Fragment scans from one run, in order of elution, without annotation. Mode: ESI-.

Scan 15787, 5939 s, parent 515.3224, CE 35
strong (>30%): 279.3448 343.2875 447.2649 469.1278
medium (5-30%): 169.1328 274.3094 292.9754 305.3137 388.4141 393.2842 425.3412 451.3512 479.4039 483.0916 487.1317 497.2286 498.3539 499.2017

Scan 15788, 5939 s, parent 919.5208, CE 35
strong (>30%): 774.5526
medium (5-30%): 431.3724 432.3534 487.4044 488.3740 505.3464 506.3873 773.5917 775.5331
weak (<5%): 756.5514

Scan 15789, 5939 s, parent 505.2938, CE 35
strong (>30%): 459.4380
medium (5-30%): 152.9109 265.9881 293.2509 347.1490 413.2627 415.2542 431.3477 432.0445 441.2914 447.9019 461.3274 469.2958 486.3728 487.2575
weak (<5%): 433.1908 489.5967

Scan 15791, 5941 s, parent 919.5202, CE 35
strong (>30%): 773.5008
medium (5-30%): 413.3923 431.3650 487.3745 505.4637 755.6230

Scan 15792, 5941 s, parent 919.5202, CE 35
strong (>30%): 773.5504 774.5346
medium (5-30%): 413.3382 431.3156 487.4069 505.4412 506.3652 755.5175

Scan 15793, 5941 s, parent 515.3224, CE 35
strong (>30%): 279.2666 471.2985 497.3807 500.5425
medium (5-30%): 189.0724 239.3032 282.1389 284.9908 331.3109 373.3293 409.2123 441.2317 442.1981 455.2755 469.2587 472.1151 473.7476 483.4442 496.6953 511.7438

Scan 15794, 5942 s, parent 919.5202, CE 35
strong (>30%): 774.5720 775.5233
medium (5-30%): 431.3892 432.3576 487.4070 488.4695 505.4037 506.3815 773.5815
weak (<5%): 414.3177 507.4255 756.4879

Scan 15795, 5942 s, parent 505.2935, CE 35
strong (>30%): 459.5115
medium (5-30%): 279.3484 293.3347 413.3726 441.3050 460.9866 462.6861 463.2864 471.8272 486.3625 487.1517 487.9155
weak (<5%): 451.3550 489.3989

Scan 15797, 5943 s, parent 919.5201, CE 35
strong (>30%): 773.4952
medium (5-30%): 413.3171 431.3769 487.3819 505.3232
weak (<5%): 755.6826

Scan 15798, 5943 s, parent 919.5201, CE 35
strong (>30%): 773.5323 774.5342
medium (5-30%): 413.4615 431.3314 487.3581 505.4029 755.5601
weak (<5%): 506.4000

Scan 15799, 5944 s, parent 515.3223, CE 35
strong (>30%): 223.1155 279.3242 317.3677 430.9666 469.5673 471.5416 496.3356 497.3376
medium (5-30%): 179.9448 245.2768 305.2922 343.1642 385.3871 413.3365 427.3367 431.9605 493.7903 499.5059 500.2274 509.5518
weak (<5%): 313.3677 353.3282

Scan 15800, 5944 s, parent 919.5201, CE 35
strong (>30%): 773.6768 774.5707 775.6165
medium (5-30%): 413.2609 487.4421 488.4666 505.3885 506.3837 507.4003 756.4641
weak (<5%): 414.2973 431.3156 432.4025 757.6267

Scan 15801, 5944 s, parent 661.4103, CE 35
strong (>30%): 615.3007
medium (5-30%): 415.4897 481.3403 539.0382 539.6578 579.4763 597.3453 616.1789 617.4217 643.3663
weak (<5%): 557.2065 625.4099 632.9080

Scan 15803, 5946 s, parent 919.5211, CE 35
strong (>30%): 773.6077
medium (5-30%): 431.3887 487.4453 505.3455
weak (<5%): 413.3677 755.5116

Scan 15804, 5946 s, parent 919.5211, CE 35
strong (>30%): 773.5279 774.4868
medium (5-30%): 413.3386 431.3842 487.3709 505.3508 506.3747 755.5713
weak (<5%): 756.5078

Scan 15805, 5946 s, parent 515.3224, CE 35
strong (>30%): 245.0282 279.1966 497.2340 501.4228
medium (5-30%): 295.3080 362.2006 393.1190 409.4939 432.1988 439.7839 442.4458 454.0176 461.4394 471.3613 495.2721 496.3239 498.7471 509.1718

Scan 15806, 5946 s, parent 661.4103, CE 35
strong (>30%): 597.2094 615.3620
medium (5-30%): 539.0483 579.2318 643.4047
weak (<5%): 556.8264

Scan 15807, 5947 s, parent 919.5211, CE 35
strong (>30%): 774.5851 775.6127
medium (5-30%): 414.2775 431.3444 432.3723 487.4002 488.4415 505.3896 506.3917 507.4534 756.4725 773.7170
weak (<5%): 413.2806 757.6800

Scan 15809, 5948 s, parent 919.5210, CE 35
strong (>30%): 773.5365
medium (5-30%): 413.3945 431.4178 487.4521 505.3768 755.4949

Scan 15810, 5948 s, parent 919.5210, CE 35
strong (>30%): 773.5146 774.5320
medium (5-30%): 413.3737 431.2878 487.3969 505.4117 755.5679
weak (<5%): 506.4894

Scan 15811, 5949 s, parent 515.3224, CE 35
strong (>30%): 469.2402 497.3578
medium (5-30%): 205.0726 221.2789 279.3498 281.1645 318.2118 327.3521 336.2749 373.3312 408.2192 471.2144 472.0013 479.3032 500.3945
weak (<5%): 263.7703 507.5711

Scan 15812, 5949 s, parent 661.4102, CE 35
strong (>30%): 615.3885
medium (5-30%): 521.5092 539.3295 557.1971 597.3026 625.3240 643.1606

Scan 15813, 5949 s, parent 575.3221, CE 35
strong (>30%): 519.5543 521.4551
medium (5-30%): 511.1924 520.5696 539.5113 556.5765 557.3325
weak (<5%): 408.2334 531.2729

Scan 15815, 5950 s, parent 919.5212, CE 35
strong (>30%): 773.4933
medium (5-30%): 413.4238 431.4185 487.4509 505.4608 755.6319

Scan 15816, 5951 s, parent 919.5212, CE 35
strong (>30%): 773.5298 774.6143
medium (5-30%): 413.4045 431.4788 487.3898 505.3683
weak (<5%): 755.5443

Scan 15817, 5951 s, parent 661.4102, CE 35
strong (>30%): 597.3107 615.3130
medium (5-30%): 481.2534 521.6451 539.1870 555.2576 579.5411 643.6031
weak (<5%): 556.9559

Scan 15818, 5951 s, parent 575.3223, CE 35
strong (>30%): 519.4432 521.3927 557.3535
medium (5-30%): 277.2368 391.2828 427.4084 447.4721 520.4496 531.3110 539.5572
weak (<5%): 529.1663

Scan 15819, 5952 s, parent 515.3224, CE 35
strong (>30%): 411.3402 469.4779 471.4445 497.3815
medium (5-30%): 164.9565 179.1405 431.3916 439.8940 453.7452 480.4677 494.9973 498.4861 500.3622
weak (<5%): 205.0665 309.2556 373.0120

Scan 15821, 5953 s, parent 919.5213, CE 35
strong (>30%): 773.5302
medium (5-30%): 413.3807 431.3863 487.3349 505.4306
weak (<5%): 755.5234

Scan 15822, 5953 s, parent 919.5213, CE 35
strong (>30%): 773.5227 774.6461
medium (5-30%): 413.4471 431.3001 487.3803 505.3814 506.3501 755.5030

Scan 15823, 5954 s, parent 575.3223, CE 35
strong (>30%): 519.3885 520.4855 521.4296
medium (5-30%): 277.1641 479.3471 491.6839 531.2128 537.5538 557.3102
weak (<5%): 268.9718 409.1008 528.1950 529.0464

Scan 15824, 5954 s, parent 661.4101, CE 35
strong (>30%): 615.2395
medium (5-30%): 539.4162 579.0659 597.3240
weak (<5%): 513.3518

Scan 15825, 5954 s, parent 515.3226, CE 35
strong (>30%): 181.0511 233.0962 313.1490 353.3234 387.2274 391.1091 443.1049 445.3183 453.5455 469.2693 471.5361 480.0900 486.3940 495.7774 496.5717 497.4999 500.1843
medium (5-30%): 297.1538 345.1406 370.6996 427.1745 473.4936 487.3024 498.2542 509.5084

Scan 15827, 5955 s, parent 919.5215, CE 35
strong (>30%): 773.5312
medium (5-30%): 413.3758 431.3727 487.3068 505.4937
weak (<5%): 755.5718

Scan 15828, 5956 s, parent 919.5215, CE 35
strong (>30%): 773.5095 774.5447
medium (5-30%): 413.3575 431.3073 487.3659 505.3856 506.4813 755.5251

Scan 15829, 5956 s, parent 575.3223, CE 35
strong (>30%): 277.3382 519.5117 521.6116
medium (5-30%): 327.1101 343.3199 346.1429 439.5245 479.1464 485.4797 487.4438 512.1991 513.6677 520.6539 529.0112 531.3537 556.6660 557.5764 561.4601
weak (<5%): 306.8921

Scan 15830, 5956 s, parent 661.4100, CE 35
strong (>30%): 597.3931 615.2360
medium (5-30%): 539.3211 579.3636
weak (<5%): 481.3608 557.0772 571.3216

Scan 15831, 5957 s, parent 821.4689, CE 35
strong (>30%): 249.2490 289.2291 757.4052 775.3365
medium (5-30%): 307.3553 485.1448 525.2817 543.1652 774.5026 786.7250 802.4685 803.3094
weak (<5%): 253.2584 728.7037

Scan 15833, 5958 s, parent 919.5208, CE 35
strong (>30%): 773.5219
medium (5-30%): 413.3589 431.4277 487.4336 505.3515 755.5812

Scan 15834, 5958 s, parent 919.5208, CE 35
strong (>30%): 773.5099 774.6136
medium (5-30%): 413.3584 431.3683 487.3467 505.3608 755.5303
weak (<5%): 506.5127

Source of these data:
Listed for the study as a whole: Petroselinum crispum, blank sample
Instrument: LTQ-FT (Thermo Fisher Scientific)
This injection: tissue: shoot; treatment: cultivation shelf grown; organism: Petroselinum crispum; cultivar: Paramount
Project: LC-MS analysis of parsley
